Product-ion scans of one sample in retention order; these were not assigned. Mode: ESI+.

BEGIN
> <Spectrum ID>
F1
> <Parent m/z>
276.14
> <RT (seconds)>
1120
mz | Int.
206.1732 | 7
213.9861 | 5
215.0363 | 5
216.1009 | 7
230.1133 | 13
234.0944 | 14
248.1411 | 12
257.9989 | 100
259.1446 | 8
276.1361 | 76
END

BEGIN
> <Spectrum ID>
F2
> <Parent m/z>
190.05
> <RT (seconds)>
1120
mz | Int.
133.0566 | 17
134.1644 | 4
143.9892 | 6
147.0549 | 10
148.0617 | 10
148.9227 | 100
162.0528 | 13
172.0632 | 23
173.0472 | 5
175.1199 | 9
END

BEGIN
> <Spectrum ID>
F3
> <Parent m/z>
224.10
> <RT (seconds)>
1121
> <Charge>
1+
mz | Int.
162.9975 | 19
163.9815 | 9
165.0083 | 5
168.1115 | 3
176.9936 | 39
177.9490 | 100
182.8996 | 2
204.9955 | 12
206.0826 | 14
END

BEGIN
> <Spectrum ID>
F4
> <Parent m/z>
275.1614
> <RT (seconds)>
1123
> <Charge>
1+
mz | Int.
137.0743 | 13
215.2401 | 14
219.0565 | 12
229.0766 | 14
231.1152 | 7
233.0875 | 14
239.1252 | 14
247.0208 | 9
257.0912 | 100
258.0138 | 11
END

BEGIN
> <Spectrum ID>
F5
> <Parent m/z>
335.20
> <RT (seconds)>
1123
mz | Int.
202.9720 | 44
217.0737 | 20
226.1190 | 63
231.0660 | 49
245.1652 | 31
263.0346 | 21
271.1874 | 29
289.1474 | 26
299.1096 | 24
317.1314 | 100
END

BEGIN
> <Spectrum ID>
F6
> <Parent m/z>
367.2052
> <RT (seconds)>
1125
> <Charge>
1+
mz | Int.
307.1541 | 6
321.1207 | 15
323.1126 | 6
331.1530 | 9
337.1376 | 6
348.2917 | 9
349.1665 | 67
351.1920 | 5
352.2009 | 100
353.1721 | 22
END

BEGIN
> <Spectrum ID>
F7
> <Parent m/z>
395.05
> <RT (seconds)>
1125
mz | Int.
147.1272 | 5
179.0795 | 11
197.0285 | 6
249.1579 | 9
267.1762 | 7
318.7673 | 10
349.1838 | 8
359.2850 | 9
376.0275 | 5
376.9850 | 100
END

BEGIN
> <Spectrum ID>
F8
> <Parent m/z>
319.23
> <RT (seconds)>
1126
mz | Int.
173.1051 | 10
191.0691 | 23
197.0731 | 10
222.9921 | 7
241.2630 | 8
255.1859 | 9
265.1426 | 9
273.1011 | 9
283.1522 | 34
301.1639 | 100
END

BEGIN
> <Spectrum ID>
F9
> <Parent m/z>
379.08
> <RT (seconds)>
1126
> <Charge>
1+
mz | Int.
124.9926 | 6
233.1677 | 14
234.1347 | 11
235.2307 | 8
251.0088 | 19
252.0430 | 21
333.1316 | 10
343.1501 | 13
360.1002 | 17
360.9922 | 100
END

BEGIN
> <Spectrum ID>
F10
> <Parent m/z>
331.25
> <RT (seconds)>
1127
mz | Int.
203.2488 | 4
267.0125 | 7
271.1524 | 7
285.1300 | 16
286.1547 | 4
294.7635 | 4
295.2712 | 20
303.1404 | 4
313.1193 | 100
314.2445 | 4
END

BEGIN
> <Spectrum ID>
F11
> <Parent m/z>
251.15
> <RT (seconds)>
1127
mz | Int.
145.0661 | 4
147.0766 | 5
179.0894 | 10
189.1279 | 10
191.1009 | 4
193.0477 | 4
201.0922 | 100
203.1376 | 4
205.1000 | 5
233.1114 | 51
END

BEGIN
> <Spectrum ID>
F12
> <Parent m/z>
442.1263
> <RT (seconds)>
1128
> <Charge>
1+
mz | Int.
378.6673 | 7
379.2118 | 6
395.2387 | 6
396.0458 | 6
397.0032 | 100
398.0129 | 5
405.1847 | 6
423.1740 | 18
424.0440 | 23
425.1743 | 8
END

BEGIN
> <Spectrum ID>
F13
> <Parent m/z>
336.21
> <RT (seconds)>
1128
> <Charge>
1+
mz | Int.
203.0295 | 37
217.0210 | 44
226.1538 | 42
227.1436 | 49
231.1127 | 42
232.2030 | 35
271.1545 | 45
272.1394 | 40
289.1515 | 41
318.0912 | 100
END

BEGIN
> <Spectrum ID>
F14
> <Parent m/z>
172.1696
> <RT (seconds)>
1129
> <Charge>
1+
mz | Int.
59.9031 | 3
115.9913 | 39
129.9979 | 100
154.0454 | 2
END

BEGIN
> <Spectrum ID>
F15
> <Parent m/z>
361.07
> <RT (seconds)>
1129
mz | Int.
163.1019 | 21
215.0758 | 12
233.0596 | 25
234.0495 | 13
297.1583 | 7
301.0974 | 7
315.1421 | 19
325.1113 | 12
342.2045 | 18
343.0818 | 100
END

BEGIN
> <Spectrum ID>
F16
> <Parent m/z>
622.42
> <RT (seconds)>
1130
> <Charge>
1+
mz | Int.
547.8745 | 2
559.1863 | 4
563.2975 | 3
564.4510 | 3
578.1305 | 2
586.5137 | 3
587.1416 | 3
604.0496 | 10
604.9189 | 8
622.4233 | 100
END

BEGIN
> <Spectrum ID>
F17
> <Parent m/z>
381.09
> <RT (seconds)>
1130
mz | Int.
149.0469 | 24
203.1370 | 6
235.0975 | 19
236.1252 | 6
253.0467 | 23
321.2140 | 5
335.0172 | 12
336.2527 | 6
345.1939 | 12
362.9709 | 100
END

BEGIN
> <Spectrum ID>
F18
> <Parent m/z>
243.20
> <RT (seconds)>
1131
mz | Int.
130.1259 | 7
183.0111 | 8
189.1286 | 7
197.2233 | 10
198.9673 | 7
200.9681 | 16
207.0619 | 27
215.0159 | 15
225.0661 | 100
226.0336 | 11
END

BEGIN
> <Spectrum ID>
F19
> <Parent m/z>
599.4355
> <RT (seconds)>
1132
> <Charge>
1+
mz | Int.
471.1870 | 11
501.2777 | 7
535.3171 | 8
537.4437 | 6
538.9131 | 5
555.1840 | 12
563.1751 | 25
571.1358 | 6
581.2227 | 100
582.1606 | 18
END

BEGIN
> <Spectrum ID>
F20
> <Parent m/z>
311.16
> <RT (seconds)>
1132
mz | Int.
118.9065 | 13
130.9511 | 6
157.0874 | 63
175.0212 | 35
182.9762 | 8
237.0086 | 11
255.0327 | 15
265.1600 | 8
275.2321 | 12
293.0894 | 100
END

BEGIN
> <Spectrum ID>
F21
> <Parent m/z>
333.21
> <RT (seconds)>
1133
mz | Int.
206.1100 | 6
223.0863 | 5
269.1394 | 7
271.1932 | 7
273.0806 | 7
277.0329 | 4
287.2072 | 20
297.0846 | 22
305.1043 | 9
315.1581 | 100
END

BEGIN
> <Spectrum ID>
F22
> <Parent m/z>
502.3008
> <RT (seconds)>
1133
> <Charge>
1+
mz | Int.
231.1497 | 25
323.2243 | 39
374.1694 | 12
375.2877 | 12
441.3354 | 13
457.0949 | 19
466.1190 | 28
467.0334 | 17
484.1905 | 100
485.0574 | 29
END

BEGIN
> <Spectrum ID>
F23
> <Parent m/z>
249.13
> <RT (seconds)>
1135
mz | Int.
174.9797 | 47
176.9927 | 23
187.1783 | 18
189.2043 | 15
191.0174 | 14
193.1101 | 12
203.1523 | 14
205.1689 | 11
221.0775 | 20
231.0180 | 100
END

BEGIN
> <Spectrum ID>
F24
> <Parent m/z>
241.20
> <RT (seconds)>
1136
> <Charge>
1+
mz | Int.
110.9052 | 9
112.0005 | 8
128.1030 | 9
129.0141 | 12
130.0970 | 70
131.0543 | 100
194.9896 | 6
205.0584 | 6
223.0143 | 60
224.0334 | 5
END

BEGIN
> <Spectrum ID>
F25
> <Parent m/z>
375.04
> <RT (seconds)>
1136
mz | Int.
149.0328 | 8
247.1296 | 100
311.2323 | 10
329.1119 | 18
331.2090 | 5
338.2415 | 5
339.1107 | 11
346.9218 | 5
356.0976 | 19
357.0840 | 72
END

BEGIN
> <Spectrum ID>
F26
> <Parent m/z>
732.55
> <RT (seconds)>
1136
mz | Int.
264.9481 | 46
271.0585 | 19
585.1592 | 21
653.3111 | 28
670.2076 | 22
688.1628 | 29
695.9198 | 22
714.2145 | 100
714.8585 | 40
718.5576 | 45
END

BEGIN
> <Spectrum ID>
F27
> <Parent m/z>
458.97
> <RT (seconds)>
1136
mz | Int.
287.1681 | 2
331.1619 | 3
397.0105 | 36
397.9203 | 8
413.1694 | 5
422.2855 | 3
423.1217 | 5
440.1676 | 7
440.9827 | 100
441.9395 | 18
END

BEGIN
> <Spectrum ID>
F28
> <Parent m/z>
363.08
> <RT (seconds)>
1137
mz | Int.
189.1957 | 6
217.0039 | 12
218.0778 | 9
235.1008 | 20
291.0778 | 7
303.2029 | 7
317.0901 | 15
327.2089 | 13
344.0775 | 17
345.0979 | 100
END

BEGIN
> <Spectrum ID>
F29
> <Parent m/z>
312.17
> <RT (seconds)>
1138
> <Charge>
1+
mz | Int.
119.0056 | 6
130.9949 | 9
157.0313 | 44
158.0827 | 51
174.9264 | 29
176.1290 | 46
238.0687 | 11
255.9962 | 18
267.1388 | 5
294.1111 | 100
END

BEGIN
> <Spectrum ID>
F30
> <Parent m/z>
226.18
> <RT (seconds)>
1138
mz | Int.
96.9361 | 5
128.0802 | 33
130.0580 | 100
166.0979 | 4
170.0191 | 11
180.1427 | 4
184.1594 | 5
198.1738 | 9
208.0410 | 19
209.1334 | 7
END

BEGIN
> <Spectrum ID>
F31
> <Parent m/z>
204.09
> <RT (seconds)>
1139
mz | Int.
125.9441 | 60
137.9744 | 11
143.9778 | 7
158.0226 | 3
161.0887 | 4
162.0139 | 7
167.9646 | 43
176.0207 | 4
186.0154 | 100
189.1434 | 4
END

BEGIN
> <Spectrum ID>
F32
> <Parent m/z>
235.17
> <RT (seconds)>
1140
mz | Int.
121.1193 | 8
149.0978 | 9
163.0972 | 16
175.0756 | 26
179.0853 | 30
189.0624 | 17
193.0445 | 24
199.1761 | 8
207.0983 | 10
217.0679 | 100
END

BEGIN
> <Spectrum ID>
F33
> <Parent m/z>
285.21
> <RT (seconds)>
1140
mz | Int.
181.0852 | 8
197.0805 | 4
215.0024 | 4
225.0793 | 4
235.0550 | 11
239.0287 | 5
243.1618 | 5
249.1138 | 13
257.0369 | 4
267.0522 | 100
END

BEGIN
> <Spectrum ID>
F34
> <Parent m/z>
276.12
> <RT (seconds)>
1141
mz | Int.
215.9382 | 7
218.0699 | 8
230.1047 | 16
231.1321 | 7
232.0873 | 6
234.1462 | 9
240.1007 | 8
248.0648 | 13
258.0805 | 100
261.0875 | 6
END

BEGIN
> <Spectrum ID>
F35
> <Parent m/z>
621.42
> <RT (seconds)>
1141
mz | Int.
475.2244 | 7
493.8774 | 7
541.1179 | 9
559.0168 | 13
563.3825 | 13
578.0235 | 8
585.2354 | 27
603.1806 | 100
603.7010 | 9
604.2695 | 22
END

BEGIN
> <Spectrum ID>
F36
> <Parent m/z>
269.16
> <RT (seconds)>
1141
mz | Int.
156.0395 | 70
175.1613 | 6
179.1544 | 6
201.0223 | 11
209.1100 | 8
223.2064 | 9
225.1364 | 7
233.2047 | 11
240.9557 | 7
251.0774 | 100
END

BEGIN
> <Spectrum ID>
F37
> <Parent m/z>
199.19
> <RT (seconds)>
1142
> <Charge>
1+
mz | Int.
83.0923 | 11
96.9393 | 8
98.0378 | 15
129.0318 | 12
143.0058 | 8
153.0506 | 23
156.8878 | 25
162.9332 | 8
171.0172 | 56
181.0786 | 100
END

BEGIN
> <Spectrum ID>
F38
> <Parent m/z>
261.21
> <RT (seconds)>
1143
mz | Int.
146.1226 | 20
147.0964 | 20
201.0213 | 15
201.9950 | 8
215.1444 | 19
217.2263 | 9
219.0607 | 32
233.1576 | 9
243.0261 | 100
243.9420 | 9
END

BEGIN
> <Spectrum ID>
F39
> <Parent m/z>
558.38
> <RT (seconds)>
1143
mz | Int.
171.0865 | 27
431.0879 | 9
495.0283 | 6
515.4305 | 6
516.3005 | 6
522.1152 | 7
523.1454 | 11
539.5978 | 5
540.1291 | 33
541.1078 | 100
END

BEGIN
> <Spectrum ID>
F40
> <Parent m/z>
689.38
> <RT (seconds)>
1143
mz | Int.
439.1337 | 11
625.5967 | 13
629.1245 | 15
634.4525 | 16
635.3182 | 14
643.4149 | 11
653.0789 | 32
671.0369 | 100
671.5567 | 19
672.2892 | 18
END

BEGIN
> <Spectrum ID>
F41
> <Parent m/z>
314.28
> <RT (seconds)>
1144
mz | Int.
216.1529 | 6
254.1646 | 13
268.0581 | 18
269.0996 | 76
270.2920 | 10
278.2189 | 12
282.1359 | 11
286.0926 | 7
296.1565 | 100
296.9641 | 36
END

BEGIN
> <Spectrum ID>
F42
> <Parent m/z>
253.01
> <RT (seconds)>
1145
mz | Int.
106.9252 | 49
123.0751 | 10
125.0223 | 30
147.0449 | 9
193.0170 | 7
201.2469 | 7
203.2141 | 10
217.0788 | 19
234.0849 | 15
235.0424 | 100
END

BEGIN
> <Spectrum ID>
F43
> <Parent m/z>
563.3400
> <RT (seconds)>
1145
mz | Int.
267.1980 | 13
419.1660 | 98
420.3576 | 17
435.1725 | 13
519.3084 | 13
526.8991 | 23
527.6006 | 14
544.3295 | 15
545.0800 | 100
546.0784 | 27
END

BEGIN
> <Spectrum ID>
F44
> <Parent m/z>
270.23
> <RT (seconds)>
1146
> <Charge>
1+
mz | Int.
99.9475 | 7
100.9036 | 4
156.0349 | 72
157.0302 | 100
209.9858 | 2
224.0048 | 4
226.1727 | 10
228.1139 | 3
252.0717 | 26
253.0092 | 5
END

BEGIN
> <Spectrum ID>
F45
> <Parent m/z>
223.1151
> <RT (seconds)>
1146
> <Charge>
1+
mz | Int.
149.1517 | 4
151.0414 | 4
163.0242 | 100
167.1175 | 4
172.1767 | 10
177.0067 | 77
180.9933 | 6
187.0169 | 4
194.9736 | 8
205.0528 | 91
END

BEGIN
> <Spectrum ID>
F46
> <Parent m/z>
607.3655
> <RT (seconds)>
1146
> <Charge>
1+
mz | Int.
463.2659 | 100
519.1912 | 10
525.2020 | 8
545.0236 | 8
560.9439 | 10
571.2679 | 18
572.2786 | 9
589.0061 | 43
589.6229 | 7
590.2645 | 14
END

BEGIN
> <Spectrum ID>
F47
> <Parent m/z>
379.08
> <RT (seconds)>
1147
mz | Int.
233.0389 | 12
234.2373 | 7
251.0896 | 30
251.9956 | 14
315.1505 | 6
319.0798 | 6
333.0232 | 8
343.0141 | 12
360.1521 | 17
361.0544 | 100
END

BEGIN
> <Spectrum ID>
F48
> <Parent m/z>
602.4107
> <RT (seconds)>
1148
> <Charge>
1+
mz | Int.
171.1822 | 11
303.0954 | 6
346.9071 | 5
391.0529 | 4
475.2846 | 5
508.2463 | 4
541.0596 | 4
567.0814 | 12
584.2215 | 32
585.1819 | 100
END

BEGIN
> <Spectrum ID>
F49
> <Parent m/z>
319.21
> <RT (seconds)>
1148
mz | Int.
217.1454 | 23
219.1019 | 6
231.0619 | 8
245.2228 | 6
248.9912 | 12
259.1071 | 7
261.1592 | 6
273.1119 | 13
283.0901 | 12
301.0647 | 100
END

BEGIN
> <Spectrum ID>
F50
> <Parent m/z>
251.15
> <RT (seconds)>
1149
mz | Int.
163.0462 | 14
179.0305 | 11
181.0020 | 11
191.0199 | 40
200.0555 | 13
201.0974 | 66
202.1640 | 11
205.0500 | 39
215.1050 | 14
233.0331 | 100
END

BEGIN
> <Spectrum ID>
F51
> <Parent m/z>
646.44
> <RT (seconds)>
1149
mz | Int.
303.0053 | 7
496.2764 | 5
518.9699 | 8
523.0319 | 4
528.8995 | 6
582.5068 | 6
610.2625 | 9
618.3950 | 5
628.1414 | 17
629.1700 | 100
END

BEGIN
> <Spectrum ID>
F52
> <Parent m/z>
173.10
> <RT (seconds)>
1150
mz | Int.
94.8962 | 54
116.0468 | 39
116.9810 | 11
129.0371 | 7
130.0539 | 100
131.0318 | 45
131.9091 | 19
142.9665 | 19
144.9468 | 92
154.9980 | 17
END

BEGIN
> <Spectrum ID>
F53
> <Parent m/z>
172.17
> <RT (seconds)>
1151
mz | Int.
116.0340 | 38
130.0443 | 100
END

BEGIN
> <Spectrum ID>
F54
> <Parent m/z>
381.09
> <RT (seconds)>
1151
mz | Int.
235.1289 | 9
236.1124 | 7
253.0153 | 12
293.2369 | 7
319.0743 | 9
335.0190 | 17
337.1928 | 7
345.1588 | 21
353.0440 | 7
363.0924 | 100
END

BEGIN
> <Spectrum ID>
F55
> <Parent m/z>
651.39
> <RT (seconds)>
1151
mz | Int.
382.8870 | 9
507.3796 | 57
523.0527 | 13
607.4658 | 10
608.2768 | 7
615.2560 | 21
625.1376 | 11
630.7764 | 8
633.0186 | 100
633.9813 | 34
END

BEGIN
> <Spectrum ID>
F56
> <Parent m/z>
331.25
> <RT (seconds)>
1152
mz | Int.
204.1243 | 3
249.0216 | 6
251.1502 | 7
267.0487 | 15
268.9759 | 36
271.1699 | 3
277.2248 | 5
285.1332 | 15
295.1197 | 26
313.1186 | 100
END

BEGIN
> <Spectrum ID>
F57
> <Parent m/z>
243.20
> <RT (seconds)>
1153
mz | Int.
183.0882 | 2
185.1906 | 3
189.2267 | 11
197.0599 | 6
198.1264 | 3
201.1431 | 4
207.1503 | 64
215.1690 | 7
225.0419 | 100
226.2254 | 3
END

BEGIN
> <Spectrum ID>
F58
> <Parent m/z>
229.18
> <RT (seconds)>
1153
mz | Int.
109.0625 | 7
123.1206 | 13
155.0801 | 5
169.1236 | 12
172.8732 | 7
185.1988 | 5
186.9238 | 8
193.0449 | 8
201.0731 | 11
211.0056 | 100
END

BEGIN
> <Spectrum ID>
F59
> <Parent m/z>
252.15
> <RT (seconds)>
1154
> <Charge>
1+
mz | Int.
163.0336 | 15
179.0817 | 20
191.0562 | 100
192.0640 | 51
200.1127 | 49
201.1167 | 29
205.0327 | 89
206.0637 | 55
233.0209 | 40
234.0945 | 31
END

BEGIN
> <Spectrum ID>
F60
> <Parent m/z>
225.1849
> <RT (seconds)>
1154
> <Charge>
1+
mz | Int.
128.1498 | 4
165.0077 | 11
169.2175 | 4
179.1522 | 6
180.9963 | 2
183.1948 | 4
189.0451 | 15
197.1524 | 4
207.0707 | 100
208.0270 | 3
END

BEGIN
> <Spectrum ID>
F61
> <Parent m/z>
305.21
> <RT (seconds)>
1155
mz | Int.
219.1007 | 5
231.1369 | 5
244.9685 | 6
259.0533 | 15
260.0924 | 7
263.1477 | 7
269.2441 | 10
277.1498 | 7
287.1114 | 100
288.0962 | 7
END

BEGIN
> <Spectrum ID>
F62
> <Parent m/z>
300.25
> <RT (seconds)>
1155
mz | Int.
237.1618 | 4
254.1766 | 3
255.0527 | 100
258.0748 | 4
272.1741 | 3
282.0320 | 19
283.0367 | 55
END

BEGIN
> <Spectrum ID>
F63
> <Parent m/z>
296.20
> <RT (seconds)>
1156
mz | Int.
149.1358 | 6
167.0965 | 7
224.1065 | 6
236.1621 | 13
250.1344 | 14
251.1010 | 100
253.9442 | 11
268.0313 | 9
278.0827 | 85
279.1447 | 13
END

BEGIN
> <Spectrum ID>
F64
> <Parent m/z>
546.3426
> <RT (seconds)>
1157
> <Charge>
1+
mz | Int.
419.1134 | 38
441.0355 | 12
501.2057 | 14
502.1136 | 20
510.1516 | 24
511.1517 | 31
513.9236 | 12
528.1996 | 100
528.9646 | 26
529.5345 | 12
END

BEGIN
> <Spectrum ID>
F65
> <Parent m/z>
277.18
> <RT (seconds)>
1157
mz | Int.
166.9312 | 6
170.9484 | 5
203.1458 | 4
217.1862 | 8
220.9903 | 9
230.9510 | 14
235.1120 | 16
241.0719 | 6
249.1354 | 15
259.0615 | 100
END

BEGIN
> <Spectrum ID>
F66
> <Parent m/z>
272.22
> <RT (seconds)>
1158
mz | Int.
105.1109 | 4
197.1391 | 5
202.1526 | 5
226.1665 | 13
227.1835 | 14
228.1919 | 5
230.0676 | 12
244.1844 | 17
254.0883 | 100
255.2742 | 15
END

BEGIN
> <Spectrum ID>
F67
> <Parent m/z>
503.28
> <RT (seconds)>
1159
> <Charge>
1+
mz | Int.
162.9809 | 4
164.0083 | 2
191.0535 | 4
200.1176 | 4
205.1275 | 4
207.0609 | 2
251.1291 | 100
252.1668 | 55
253.1117 | 83
484.9870 | 8
END

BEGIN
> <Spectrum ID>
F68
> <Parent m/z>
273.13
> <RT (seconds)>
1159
mz | Int.
199.0488 | 7
209.0341 | 7
213.0893 | 22
227.1645 | 18
231.1655 | 18
233.2124 | 17
237.1466 | 19
245.2573 | 11
254.1097 | 40
255.0597 | 100
END

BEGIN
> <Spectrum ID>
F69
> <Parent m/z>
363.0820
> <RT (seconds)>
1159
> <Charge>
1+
mz | Int.
189.1848 | 10
217.1288 | 17
218.0924 | 9
235.1293 | 67
236.0659 | 18
252.9283 | 12
316.9342 | 10
327.2079 | 9
344.1679 | 22
345.0857 | 100
END

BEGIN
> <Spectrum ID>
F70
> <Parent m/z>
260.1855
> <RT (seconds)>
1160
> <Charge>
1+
mz | Int.
146.1541 | 11
156.0332 | 10
174.0844 | 7
199.9876 | 100
214.0720 | 4
218.1405 | 9
231.1155 | 3
242.0403 | 18
243.1354 | 3
260.1888 | 4
END

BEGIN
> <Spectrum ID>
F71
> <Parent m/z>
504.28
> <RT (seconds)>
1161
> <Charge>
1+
mz | Int.
165.1450 | 4
178.0085 | 4
200.0961 | 4
201.0604 | 8
251.0764 | 86
252.1079 | 97
253.0607 | 100
254.1241 | 75
486.0979 | 20
487.1311 | 5
END

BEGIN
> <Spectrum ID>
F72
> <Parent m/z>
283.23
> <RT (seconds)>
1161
mz | Int.
109.0350 | 10
148.9570 | 12
155.0812 | 36
206.9503 | 23
208.9006 | 9
223.0649 | 9
237.1703 | 8
241.1288 | 23
247.1382 | 14
265.0317 | 100
END

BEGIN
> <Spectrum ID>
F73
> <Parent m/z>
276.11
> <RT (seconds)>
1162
mz | Int.
230.1366 | 28
232.2070 | 7
234.0869 | 13
234.9590 | 6
240.1589 | 12
248.1694 | 22
257.2289 | 16
258.1664 | 100
259.0042 | 10
261.1266 | 23
END

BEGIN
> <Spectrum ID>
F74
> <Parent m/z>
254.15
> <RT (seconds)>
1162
mz | Int.
147.0627 | 22
181.0675 | 33
193.0640 | 96
194.0612 | 42
200.1393 | 34
201.1057 | 30
207.0757 | 100
208.0494 | 49
235.1468 | 37
236.1396 | 29
END

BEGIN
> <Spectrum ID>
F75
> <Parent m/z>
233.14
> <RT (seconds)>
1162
mz | Int.
176.9900 | 6
187.1522 | 4
191.0014 | 43
199.0740 | 4
200.0538 | 12
205.0098 | 100
215.0749 | 6
END

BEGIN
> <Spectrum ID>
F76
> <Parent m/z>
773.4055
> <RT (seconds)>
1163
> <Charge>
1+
mz | Int.
399.1443 | 18
483.5524 | 24
606.8517 | 38
711.4748 | 67
727.6149 | 24
737.1780 | 56
745.3779 | 30
754.4518 | 25
755.2533 | 100
755.7956 | 42
END

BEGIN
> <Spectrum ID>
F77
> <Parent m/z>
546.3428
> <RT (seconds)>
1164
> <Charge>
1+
mz | Int.
297.2259 | 11
420.2670 | 9
484.6509 | 11
487.4009 | 23
501.3127 | 12
503.0815 | 17
511.1243 | 23
529.0720 | 100
529.6603 | 7
530.2607 | 21
END

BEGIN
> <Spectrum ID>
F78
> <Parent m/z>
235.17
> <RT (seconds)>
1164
mz | Int.
164.9702 | 10
175.0276 | 12
178.9770 | 35
189.1329 | 27
191.0306 | 9
192.9973 | 34
199.1207 | 10
206.0594 | 9
207.1235 | 58
217.1690 | 100
END

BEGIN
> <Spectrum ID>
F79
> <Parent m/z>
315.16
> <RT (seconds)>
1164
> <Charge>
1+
mz | Int.
227.1906 | 4
241.0031 | 5
255.0252 | 7
269.0874 | 12
273.2281 | 6
279.1438 | 13
283.0278 | 3
287.2260 | 5
297.0894 | 100
298.2070 | 3
END

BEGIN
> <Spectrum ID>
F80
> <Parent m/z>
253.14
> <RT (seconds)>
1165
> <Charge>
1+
mz | Int.
181.0679 | 30
191.0563 | 25
192.0148 | 91
193.0650 | 70
200.1613 | 36
201.1335 | 55
206.0394 | 100
207.1058 | 76
234.1225 | 42
235.0839 | 35
END

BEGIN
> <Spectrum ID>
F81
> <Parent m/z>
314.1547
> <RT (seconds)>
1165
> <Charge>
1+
mz | Int.
230.1476 | 7
250.2758 | 8
254.1536 | 10
258.1278 | 9
267.9863 | 20
269.1578 | 12
278.1290 | 14
286.3289 | 13
296.1566 | 100
296.9846 | 17
END

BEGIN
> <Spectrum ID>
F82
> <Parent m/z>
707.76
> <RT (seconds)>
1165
mz | Int.
456.9261 | 8
457.4843 | 13
579.2894 | 9
650.3687 | 8
663.4525 | 8
671.3325 | 20
672.2113 | 14
672.9597 | 10
689.1838 | 100
690.1914 | 18
END

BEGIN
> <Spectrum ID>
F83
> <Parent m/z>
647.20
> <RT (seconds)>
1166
mz | Int.
251.2007 | 100
379.0153 | 18
397.0423 | 26
417.1142 | 6
519.1729 | 18
603.1210 | 8
611.1809 | 8
628.1343 | 9
628.6506 | 28
629.2457 | 15
END

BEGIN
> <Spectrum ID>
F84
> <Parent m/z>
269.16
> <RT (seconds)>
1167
mz | Int.
155.9913 | 15
165.1402 | 5
177.0771 | 6
199.1780 | 5
209.1176 | 7
223.0912 | 41
227.1362 | 5
233.1690 | 16
235.0845 | 36
251.0491 | 100
END

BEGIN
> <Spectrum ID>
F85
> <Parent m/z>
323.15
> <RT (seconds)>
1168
mz | Int.
193.1134 | 6
251.0819 | 100
263.1560 | 4
277.1320 | 15
281.0811 | 5
287.1088 | 16
295.2527 | 4
304.2357 | 5
305.1033 | 75
323.1503 | 51
END

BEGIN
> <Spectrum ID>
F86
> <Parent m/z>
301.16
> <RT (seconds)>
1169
mz | Int.
112.9844 | 14
217.0685 | 8
229.0504 | 7
241.1302 | 14
255.1186 | 25
258.3150 | 8
259.1183 | 10
265.2033 | 12
273.1140 | 15
283.1084 | 100
END

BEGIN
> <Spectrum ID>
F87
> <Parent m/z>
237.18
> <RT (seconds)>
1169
mz | Int.
164.9702 | 2
167.1346 | 3
177.0527 | 13
191.1136 | 8
195.0688 | 4
209.2410 | 7
219.0923 | 100
220.1462 | 2
END

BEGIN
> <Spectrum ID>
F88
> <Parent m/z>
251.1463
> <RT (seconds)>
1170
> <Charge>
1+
mz | Int.
163.0296 | 17
177.0809 | 10
179.0811 | 14
191.0280 | 78
199.1317 | 4
200.0725 | 35
204.0366 | 4
204.9946 | 100
233.0769 | 25
END

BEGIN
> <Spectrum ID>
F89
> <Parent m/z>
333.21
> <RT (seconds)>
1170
mz | Int.
163.0987 | 5
205.0959 | 8
205.9760 | 8
251.1239 | 20
269.0956 | 6
273.0190 | 9
287.0007 | 18
297.1264 | 18
305.1330 | 11
315.1502 | 100
END

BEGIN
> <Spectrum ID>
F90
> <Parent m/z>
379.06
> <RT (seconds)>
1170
mz | Int.
201.1842 | 13
223.0366 | 13
233.0488 | 11
235.0771 | 43
251.0719 | 40
252.1150 | 100
333.1012 | 12
343.1093 | 11
360.2025 | 15
361.0708 | 65
END

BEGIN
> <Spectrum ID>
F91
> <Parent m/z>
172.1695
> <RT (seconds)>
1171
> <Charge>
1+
mz | Int.
115.9811 | 39
130.0921 | 100
154.0084 | 3
157.0219 | 15
END

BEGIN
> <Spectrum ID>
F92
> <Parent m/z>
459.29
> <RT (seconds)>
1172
mz | Int.
209.1249 | 100
251.1533 | 46
331.1262 | 15
381.2756 | 3
401.3030 | 4
413.1632 | 8
415.2143 | 8
423.3096 | 14
431.2878 | 4
441.1459 | 39
END

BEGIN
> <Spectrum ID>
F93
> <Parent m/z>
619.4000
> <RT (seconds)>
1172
mz | Int.
491.3013 | 30
492.4089 | 13
503.3065 | 16
561.6028 | 13
564.3158 | 13
565.2324 | 13
582.9235 | 70
600.4595 | 17
601.1425 | 100
601.9358 | 31
END

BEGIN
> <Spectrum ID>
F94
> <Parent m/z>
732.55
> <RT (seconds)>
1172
mz | Int.
652.4010 | 15
669.6187 | 28
679.4448 | 15
688.1027 | 17
689.0888 | 19
696.6478 | 21
697.1902 | 21
714.1565 | 100
715.0466 | 45
715.5649 | 20
END

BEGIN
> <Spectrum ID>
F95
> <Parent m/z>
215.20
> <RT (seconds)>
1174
mz | Int.
82.9490 | 7
97.1003 | 10
109.0347 | 11
122.9935 | 11
169.1484 | 9
173.1956 | 8
179.0614 | 37
187.0272 | 11
194.1055 | 7
197.1248 | 100
END

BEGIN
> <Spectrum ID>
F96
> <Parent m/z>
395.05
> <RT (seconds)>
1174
mz | Int.
197.0338 | 21
201.0350 | 9
207.2425 | 9
249.1601 | 71
249.9779 | 21
267.1345 | 30
345.0903 | 21
349.2283 | 9
376.2602 | 27
377.0144 | 100
END

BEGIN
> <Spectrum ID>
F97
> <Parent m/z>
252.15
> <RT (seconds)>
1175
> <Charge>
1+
mz | Int.
163.0697 | 21
177.1213 | 12
179.1357 | 13
191.0811 | 93
192.1196 | 18
200.1360 | 34
201.1254 | 8
205.0741 | 100
206.0642 | 21
233.0664 | 26
END

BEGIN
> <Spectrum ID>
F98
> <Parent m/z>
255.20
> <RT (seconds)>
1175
mz | Int.
112.9628 | 6
147.1386 | 14
181.1334 | 4
182.9587 | 10
195.1653 | 3
199.0889 | 5
203.1385 | 4
209.1043 | 7
219.0723 | 7
237.0946 | 100
END

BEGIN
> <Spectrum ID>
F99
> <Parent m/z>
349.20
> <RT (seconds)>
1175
mz | Int.
277.2493 | 8
279.0316 | 6
285.1287 | 8
286.9954 | 6
289.1698 | 8
295.2142 | 6
303.0318 | 13
313.0619 | 11
331.1418 | 100
332.1552 | 6
END

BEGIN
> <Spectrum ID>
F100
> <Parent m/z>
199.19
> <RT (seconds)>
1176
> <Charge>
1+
mz | Int.
80.9617 | 19
82.9797 | 22
84.1037 | 22
97.0049 | 26
143.0278 | 37
152.9611 | 19
157.0096 | 39
171.0297 | 100
181.1106 | 84
184.0719 | 24
END

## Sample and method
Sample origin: Ircinia campana
Mass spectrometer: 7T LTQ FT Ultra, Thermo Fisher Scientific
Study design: Dissolved organic matter in reef seawater was profiled to test how sponge metabolism changes its composition. Seawater entering (inhalant) and exiting (exhalent) two Caribbean sponge species was compared with off reef seawater.
Sample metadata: setting: near-shore hard bottom reef; treatment: exhalent seawater; method: reverse phase LC, positive ESI, FT-ICR; material: seawater dissolved organic matter extract
Dataset: MetaboLights MTBLS281 - GNPS Sponge exhalent seawater contains a unique chemical profile of dissolved organic matter
